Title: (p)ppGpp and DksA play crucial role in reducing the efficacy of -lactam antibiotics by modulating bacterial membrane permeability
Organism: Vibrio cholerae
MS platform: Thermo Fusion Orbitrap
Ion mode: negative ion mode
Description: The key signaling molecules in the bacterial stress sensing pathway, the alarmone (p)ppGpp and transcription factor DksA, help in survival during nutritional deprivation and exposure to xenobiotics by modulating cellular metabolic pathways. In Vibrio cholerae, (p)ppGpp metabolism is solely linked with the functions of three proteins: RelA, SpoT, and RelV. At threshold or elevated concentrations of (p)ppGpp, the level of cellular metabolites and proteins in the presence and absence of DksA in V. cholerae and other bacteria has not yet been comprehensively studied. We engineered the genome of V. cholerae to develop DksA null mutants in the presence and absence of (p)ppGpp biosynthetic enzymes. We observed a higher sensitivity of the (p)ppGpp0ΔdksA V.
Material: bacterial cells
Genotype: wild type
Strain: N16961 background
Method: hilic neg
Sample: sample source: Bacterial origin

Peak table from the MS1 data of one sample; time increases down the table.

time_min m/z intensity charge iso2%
4.52 686.3866 9.6e3 - -
4.52 618.4454 9.5e3 - -
4.52 692.3781 9.3e3 - -
4.52 363.1200 9.0e3 - -
4.52 227.9607 8.7e3 - -
4.52 708.3520 8.7e3 - -
4.52 990.1056 8.4e3 - -
4.52 248.9734 8.3e3 - -
4.52 136.8929 8.2e3 - -
4.52 672.4102 8.1e3 - -
4.52 986.1112 7.8e3 - -
4.52 412.6215 7.0e3 - -
4.52 135.0504 6.9e3 - -
4.52 674.4072 6.8e3 - -
4.52 168.8575 6.5e3 - -
4.52 257.0566 6.4e3 - -
4.52 509.5784 6.4e3 - -
4.52 118.0409 5.9e3 - -
4.52 388.6583 5.9e3 - -
4.52 175.0611 5.3e3 - -
4.52 526.5417 5.2e3 - -
4.54 217.1194 9.5e3 - -
4.54 266.7961 8.9e3 - -
4.54 292.8378 7.8e3 - -
4.54 100.0402 5.2e3 - -
4.57 147.0450 2.8e4 - -
4.57 627.2810 1.2e4 - -
4.57 357.1417 8.3e3 - -
4.57 116.0796 7.1e3 - -
4.57 260.0606 6.1e3 - -
4.57 361.7134 5.5e3 - -
4.57 136.8629 5.2e3 - -
4.60 238.0044 2.4e4 - -
4.60 262.0489 1.8e4 - -
4.60 144.0453 9.7e3 - -
4.60 240.0015 8.8e3 - -
4.60 338.0187 7.8e3 - -
4.60 222.0304 7.5e3 - -
4.60 173.0042 5.7e3 - -
4.60 972.1343 4.8e3 - -
